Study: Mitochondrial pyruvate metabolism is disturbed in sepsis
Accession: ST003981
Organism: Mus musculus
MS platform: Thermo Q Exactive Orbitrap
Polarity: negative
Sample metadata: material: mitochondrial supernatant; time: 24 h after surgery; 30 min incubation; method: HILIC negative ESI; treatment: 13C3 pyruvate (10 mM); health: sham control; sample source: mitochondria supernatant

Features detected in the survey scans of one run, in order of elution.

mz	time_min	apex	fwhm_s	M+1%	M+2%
75.009	32.49	1.3e6	9	-	-
443.384	32.50	1.2e6	20	32	-
269.247	32.50	1.2e6	27	19	-
325.321	32.50	7.4e5	18	25	-
299.269	32.51	1.0e6	17	18	-
536.443	32.51	7.1e5	16	-	-
473.395	32.53	4.8e5	25	-	-
433.356	32.53	3.4e5	7	-	-
454.353	32.55	4.4e5	31	-	-
441.332	32.56	3.0e5	16	-	-
455.421	32.57	2.2e6	17	32	-
534.464	32.58	1.1e6	14	32	-
212.070	32.58	6.7e5	11	-	-
212.081	32.60	3.6e5	10	-	-
469.400	32.61	1.6e6	14	-	-
329.198	32.61	1.2e6	16	-	-
147.030	32.61	3.7e5	6	-	-
353.315	32.63	4.9e6	15	22	-
516.406	32.64	3.1e5	17	-	-
488.378	32.66	4.0e5	21	-	-
339.299	32.67	1.1e6	62	-	-
383.326	32.67	5.9e5	21	25	-
470.404	32.67	4.1e5	15	-	-
323.305	32.68	9.1e5	22	22	-
98.061	32.68	6.8e5	21	-	-
212.070	32.69	6.2e5	11	-	-
212.070	32.69	5.9e5	14	-	-
482.432	32.69	3.6e5	20	-	-
487.374	32.70	1.4e6	19	-	-
463.327	32.70	1.3e6	234	24	-
341.315	32.75	8.5e5	18	-	-
432.384	32.76	8.5e5	17	34	-
394.331	32.76	6.2e5	16	33	-
147.030	32.76	3.1e5	5	-	-
826.558	32.80	3.4e5	235	-	-
346.284	32.83	4.6e5	139	-	-
403.305	32.83	3.1e5	148	-	-
537.390	32.85	5.3e6	24	33	6
513.346	32.85	7.6e5	21	34	28
455.384	32.86	8.7e6	18	27	4
395.363	32.86	7.3e6	16	26	-
553.385	32.86	2.9e6	24	33	7
335.268	32.86	1.4e6	26	22	-
75.009	32.86	1.4e6	43	-	-
431.340	32.86	5.7e5	14	26	-
819.593	32.87	1.3e6	253	-	-
378.336	32.87	9.2e5	19	-	-
415.353	32.87	5.1e5	25	-	-
507.371	32.87	3.5e5	130	-	-
890.588	32.88	1.1e6	224	-	-
438.358	32.90	3.0e6	18	27	4
87.009	32.90	1.7e6	6	-	-
457.363	32.91	8.8e5	29	-	-
147.030	32.92	3.1e5	6	-	-
495.416	32.93	3.1e5	26	-	-
469.364	32.94	7.8e5	21	30	-
212.070	32.94	6.8e5	13	-	-
465.405	32.94	4.9e5	17	-	-
501.426	32.96	3.2e5	52	-	-
568.506	32.97	7.7e5	14	38	-
87.009	33.00	1.7e6	18	-	-
147.030	33.00	3.2e5	10	-	-
279.243	33.01	1.5e6	32	-	-
313.077	33.02	3.2e5	16	-	-
424.389	33.04	1.1e6	21	28	-
480.453	33.04	3.4e5	25	-	-
527.406	33.06	4.1e5	20	36	-
484.411	33.07	3.8e5	28	32	-
445.353	33.09	1.2e6	133	-	-
469.437	33.10	2.3e6	17	30	-
523.411	33.12	3.8e5	44	-	-
505.374	33.13	5.5e6	229	27	-
818.581	33.13	2.0e6	276	-	-
210.059	33.13	4.2e5	190	-	-
283.263	33.16	6.6e6	3	-	-
212.070	33.16	6.4e5	14	-	-
147.030	33.16	3.3e5	6	-	-
526.459	33.17	1.3e6	42	-	-
345.281	33.19	2.3e6	237	-	-
492.405	33.19	8.1e5	17	38	-
112.002	33.19	7.3e5	301	-	-
411.358	33.21	4.4e5	18	-	-
471.380	33.22	4.8e5	17	-	-
820.596	33.22	4.0e5	270	-	-
284.266	33.23	7.9e6	3	-	-
790.558	33.23	3.9e5	98	-	-
741.526	33.24	4.6e5	176	-	-
891.591	33.25	6.2e5	220	-	-
789.525	33.25	4.8e5	121	-	-
516.405	33.25	3.9e5	15	-	-
147.029	33.26	3.1e5	4	-	-
867.592	33.27	8.6e5	220	-	-
790.536	33.27	6.0e5	162	-	-
870.610	33.30	3.2e5	125	-	-
739.510	33.33	7.2e5	239	-	-
466.437	33.33	5.9e5	19	-	-
309.290	33.34	5.8e5	28	-	-
139.040	33.34	3.2e5	182	-	-
767.541	33.35	9.4e5	187	29	-
788.521	33.35	8.7e5	155	-	-
763.509	33.36	2.0e6	103	-	-
463.389	33.36	4.6e5	38	-	-
147.030	33.36	3.2e5	7	-	-
486.390	33.37	5.3e5	19	28	-
212.070	33.38	5.6e5	3	-	-
527.462	33.39	4.3e5	42	-	-
766.538	33.40	1.8e6	199	-	-
740.523	33.40	8.8e5	175	-	-
213.078	33.41	8.4e6	430	4	-
762.506	33.41	4.2e6	99	-	-
892.604	33.41	1.1e6	217	-	-
212.069	33.41	5.8e5	6	-	-
283.257	33.42	5.4e5	6	-	-
430.372	33.43	5.6e5	27	-	-
75.009	33.43	1.3e6	10	-	-
214.081	33.43	4.6e5	291	-	-
214.070	33.44	3.6e6	384	-	-
369.347	33.47	6.1e5	27	28	-
429.369	33.48	2.3e6	29	-	-
869.607	33.49	9.5e5	196	-	-
212.080	33.50	5.1e5	51	-	-
791.540	33.50	3.6e5	164	-	-
764.523	33.51	9.5e5	218	-	-
468.453	33.51	9.3e5	63	31	-
742.538	33.51	5.4e5	164	-	-
697.438	33.51	5.3e5	132	-	-
803.562	33.51	4.1e5	206	-	-
75.009	33.52	1.2e6	5	-	-
528.474	33.54	3.1e6	53	-	-
714.507	33.54	1.0e6	203	-	-
868.604	33.55	1.8e6	198	-	-
491.359	33.55	3.7e5	121	-	-
842.590	33.56	3.9e6	220	-	-
90.734	33.56	8.2e5	197	-	-
568.506	33.57	7.4e5	21	-	-
570.522	33.57	6.5e5	68	-	-
765.526	33.57	5.2e5	214	-	-
408.394	33.58	3.9e5	27	-	-
75.009	33.59	1.2e6	2	-	-
212.070	33.60	6.8e5	15	-	-
509.432	33.61	7.8e5	27	-	-
866.589	33.63	1.5e6	217	-	-
893.607	33.63	6.6e5	205	-	-
90.845	33.63	3.2e5	100	-	-
843.592	33.64	2.0e6	220	-	-
529.478	33.64	9.7e5	54	-	-
802.558	33.65	8.5e5	222	-	-
564.475	33.70	8.2e5	40	-	-
75.009	33.71	1.3e6	11	-	-
147.030	33.71	3.5e5	25	-	-
452.385	33.76	8.1e5	32	37	-
90.733	33.76	5.0e5	138	-	-
830.589	33.76	3.1e5	172	-	-
392.363	33.79	5.1e5	18	-	-
844.605	33.81	1.7e6	98	54	-
492.405	33.84	7.9e5	19	-	-
213.074	33.84	6.1e5	260	-	-
75.009	33.90	1.3e6	7	-	-
514.459	33.92	6.6e5	62	-	-
471.380	33.93	3.9e5	25	-	-
99.009	33.94	6.3e5	3	-	-
99.009	33.98	5.4e5	3	-	-
147.030	34.01	3.8e5	17	-	-
75.009	34.02	1.4e6	8	-	-
556.470	34.02	5.3e5	40	-	-
408.347	34.02	3.6e5	21	-	-
542.453	34.03	6.7e5	23	-	-
453.369	34.03	4.4e5	20	29	-
147.030	34.11	3.8e5	5	-	-
596.501	34.12	3.1e5	110	-	-
594.485	34.16	4.7e5	35	43	-
578.490	34.18	1.7e6	37	41	-
147.030	34.21	4.3e5	8	-	-
72.993	34.21	3.0e5	41	-	-
226.144	34.22	7.5e6	21	-	-
130.944	34.26	7.3e6	97	-	-
87.009	34.27	2.6e6	80	-	-
212.070	34.29	7.1e5	11	-	-
145.014	34.30	3.3e5	37	-	-
103.040	34.32	3.5e6	39	5	-
123.012	34.32	8.5e5	28	-	-
202.108	34.32	6.9e5	32	-	-
145.087	34.32	5.7e5	35	-	-
240.124	34.32	3.1e5	18	-	-
147.030	34.36	4.5e5	14	-	-
117.056	34.37	9.6e5	29	-	-
174.113	34.37	5.8e5	27	-	-
186.077	34.37	3.5e5	42	-	-
108.996	34.38	1.9e6	17	-	-
141.056	34.38	4.8e5	18	-	-
188.093	34.40	4.2e5	34	-	-
96.960	34.42	8.8e5	27	-	-
169.017	34.43	1.6e6	21	-	-
94.981	34.43	7.7e5	14	-	-
99.009	34.44	8.3e5	72	-	-
308.146	34.47	4.2e5	21	-	-
186.973	34.47	3.7e5	13	-	-
141.014	34.49	4.4e5	10	-	-
113.022	34.50	4.0e6	21	-	-
99.006	34.50	1.4e6	17	-	-
302.232	34.50	5.8e5	32	-	-
223.019	34.51	9.0e6	6	-	-
318.227	34.51	5.4e5	47	-	-
210.999	34.51	5.1e5	33	-	-
130.087	34.51	4.1e5	25	-	-
172.958	34.51	3.9e5	12	-	-
116.928	34.52	4.9e6	46	-	-
204.970	34.52	5.2e5	9	-	-
240.121	34.52	4.1e5	14	-	-
176.983	34.52	3.9e5	12	-	-
218.986	34.52	3.6e5	9	-	-
183.027	34.53	5.9e5	20	-	-
185.043	34.54	1.1e6	21	-	-
112.986	34.54	1.1e6	29	-	-
195.025	34.54	3.0e5	12	-	-
246.980	34.55	9.9e5	9	-	-
166.994	34.55	5.2e5	12	-	-
171.027	34.55	4.8e5	16	-	-
286.972	34.55	3.3e5	7	-	-
181.009	34.56	2.6e6	14	4	-
169.012	34.56	8.8e5	17	-	-
116.972	34.56	8.5e5	19	-	-
235.017	34.56	8.1e5	10	-	-
155.033	34.56	4.3e5	27	-	-
221.001	34.56	4.0e5	9	-	-
291.042	34.56	4.0e5	7	-	-
249.032	34.56	3.2e5	10	-	-
169.048	34.57	3.8e6	26	7	-
317.019	34.57	8.2e5	7	-	-
275.009	34.57	3.4e5	9	-	-
267.045	34.57	3.4e5	14	-	-
277.027	34.58	1.6e6	12	8	-
303.003	34.58	1.4e6	8	-	-
248.996	34.58	1.2e6	9	-	-
141.014	34.58	7.9e5	7	-	-
157.012	34.58	6.1e5	24	-	-
288.988	34.58	4.3e5	7	-	-
328.983	34.58	3.4e5	8	-	-
263.011	34.59	5.4e6	13	7	-
209.004	34.59	2.8e6	22	-	-
330.998	34.59	1.6e6	10	8	-
251.050	34.59	1.3e6	19	14	-
385.006	34.59	6.7e5	8	-	-
443.012	34.59	4.3e5	8	-	-
212.080	34.59	3.4e5	9	-	-
359.029	34.60	5.9e5	10	-	-
373.045	34.60	3.7e5	7	-	-
501.018	34.60	3.2e5	8	-	-
471.008	34.60	3.1e5	12	-	-
345.013	34.61	5.2e6	13	9	-
413.001	34.61	7.6e5	10	-	-
583.022	34.61	3.8e5	8	-	-
553.011	34.61	3.2e5	10	-	-
427.018	34.62	2.3e6	12	11	-
333.052	34.62	1.0e6	14	12	-
567.027	34.62	8.2e5	12	-	-
143.991	34.62	4.5e5	24	-	-
403.020	34.62	3.8e5	13	-	-
276.990	34.63	4.1e5	18	-	-
415.056	34.66	6.8e5	13	-	-
374.012	34.66	3.9e5	14	-	-
497.060	34.66	3.8e5	11	-	-
469.029	34.67	5.9e6	14	15	4
291.006	34.67	4.3e6	18	8	-
455.012	34.67	1.4e6	15	13	-
485.023	34.67	1.0e6	12	17	-
509.022	34.67	7.2e5	13	-	-
649.030	34.67	4.8e5	10	-	-
551.032	34.68	2.3e6	14	16	-
224.023	34.68	1.7e6	21	-	-
633.035	34.68	1.1e6	13	22	-
307.025	34.68	4.2e5	17	-	-
619.020	34.68	3.6e5	14	-	-
731.032	34.68	3.3e5	10	-	-
373.009	34.69	2.9e6	17	-	-
143.021	34.69	1.4e6	27	-	-
537.016	34.69	7.6e5	15	13	-
715.037	34.69	5.7e5	13	21	-
358.993	34.69	3.6e5	16	-	-
113.993	34.69	3.3e5	24	-	-
306.025	34.72	2.4e6	17	-	-
127.996	34.72	5.7e5	25	-	-
225.024	34.73	3.2e5	21	-	-
141.014	34.76	1.3e6	8	-	-
212.069	34.76	4.1e5	15	-	-
212.080	34.78	3.1e5	9	-	-
481.982	34.81	4.2e5	48	-	-
127.001	34.82	7.5e6	3	-	-
402.999	34.83	3.7e5	20	-	-
320.995	34.87	6.3e5	19	-	-
299.005	34.88	9.4e5	5	-	-
212.080	34.88	3.1e5	16	-	-
130.944	34.92	8.0e6	2	-	-
141.015	34.93	6.5e5	12	-	-
460.072	34.94	4.6e5	16	-	-
87.045	34.97	9.9e6	8	-	-
299.005	34.97	2.7e6	5	-	-
462.088	34.97	1.2e6	19	23	-
174.002	34.97	4.8e5	19	-	-
173.104	34.97	3.9e5	8	-	-
130.944	34.98	8.0e6	44	-	-
156.991	34.98	2.2e6	43	-	-
365.030	34.98	1.8e6	16	-	-
447.034	34.98	9.0e5	19	16	-
141.020	34.98	6.0e5	6	-	-
351.014	34.98	3.2e5	19	-	-
284.028	34.98	5.4e5	17	27	16
463.011	34.98	3.7e5	20	-	-
115.919	34.98	3.4e5	3	-	-
283.027	34.99	5.4e6	18	5	14
202.026	34.99	2.5e6	20	-	-
299.005	35.00	3.2e6	2	-	-
269.012	35.00	7.1e5	19	13	21
236.991	35.00	3.6e5	21	-	-
221.957	35.00	3.3e5	6	-	-
87.045	35.04	8.9e6	2	-	-
100.934	35.04	5.0e6	50	-	-
187.010	35.04	1.4e6	20	-	-
381.007	35.04	1.1e6	24	11	-
203.029	35.05	4.4e5	20	-	-
399.978	35.08	7.0e5	78	-	-
87.045	35.09	8.3e6	2	-	-
343.035	35.09	3.7e5	17	25	-
359.012	35.11	6.2e5	19	-	-
299.005	35.12	4.3e6	29	9	-
116.928	35.12	3.5e6	10	-	-
141.020	35.12	3.7e5	16	-	-
189.979	35.15	1.2e6	30	-	-
189.008	35.15	7.3e5	29	-	-
284.989	35.15	4.9e5	35	-	-
219.007	35.15	4.1e5	33	-	-
174.992	35.15	3.1e5	28	-	-
235.998	35.20	1.6e6	24	-	-
398.981	35.20	6.1e5	74	-	-
264.996	35.20	3.8e5	3	-	-
377.983	35.20	3.6e5	18	-	-
261.997	35.20	3.4e5	22	-	-
374.990	35.21	8.4e5	24	-	-
220.995	35.22	7.6e5	34	-	-
335.973	35.22	3.3e5	19	-	-
475.965	35.22	3.2e5	38	-	-
87.045	35.23	7.2e6	6	-	-
314.977	35.23	1.0e6	31	10	-
376.986	35.24	4.1e5	23	-	-
263.993	35.26	4.8e6	26	7	-
249.977	35.26	3.3e6	28	-	-
202.987	35.26	2.3e6	43	-	-
218.006	35.26	2.2e6	35	-	-
231.978	35.26	9.3e5	30	-	-
233.978	35.26	7.3e5	29	-	-
103.920	35.26	3.1e5	23	-	-
221.983	35.27	3.0e6	26	5	-
303.985	35.31	3.2e5	30	-	-
390.963	35.32	4.5e5	23	-	-
291.987	35.33	9.4e5	28	11	-
218.959	35.33	5.8e5	27	-	-
207.967	35.34	1.8e6	29	-	-
230.979	35.34	8.1e5	28	-	-
201.957	35.35	4.5e5	33	-	-
474.967	35.35	3.3e5	39	-	-
87.045	35.40	7.3e6	29	-	-
158.939	35.40	5.1e6	58	-	-
116.928	35.40	4.1e6	20	-	-
392.963	35.40	9.0e5	37	-	-
268.941	35.40	4.1e5	33	-	-
235.962	35.40	3.7e5	24	-	-
394.959	35.40	3.7e5	36	-	-
393.961	35.43	1.3e6	55	-	-
116.928	35.64	5.4e6	20	-	-
113.024	35.64	1.7e6	7	-	-
130.944	35.83	6.5e6	11	-	-
116.929	35.89	5.8e6	5	-	-
100.934	35.93	4.2e6	19	-	-
116.928	35.94	6.1e6	3	-	-
119.035	35.95	1.4e6	76	-	-
113.024	35.96	1.7e6	39	-	-
116.929	36.01	5.9e6	5	-	-
116.928	36.05	7.1e6	7	-	-
130.944	36.19	6.1e6	7	-	-
119.035	36.22	1.4e6	24	-	-
116.928	36.25	7.2e6	10	-	-
100.934	36.25	3.9e6	11	-	-
130.944	36.29	5.8e6	3	-	-
116.928	36.35	8.0e6	4	-	-
116.928	36.37	7.7e6	7	-	-
130.944	36.37	6.3e6	5	-	-
116.928	36.42	7.1e6	4	-	-
130.944	36.47	6.1e6	11	-	-
116.928	36.57	8.2e6	6	-	-
116.928	36.64	8.3e6	7	-	-
130.944	36.64	5.6e6	8	-	-
116.928	36.79	9.6e6	6	-	-
130.944	36.79	6.0e6	5	-	-
130.944	36.84	5.6e6	9	-	-
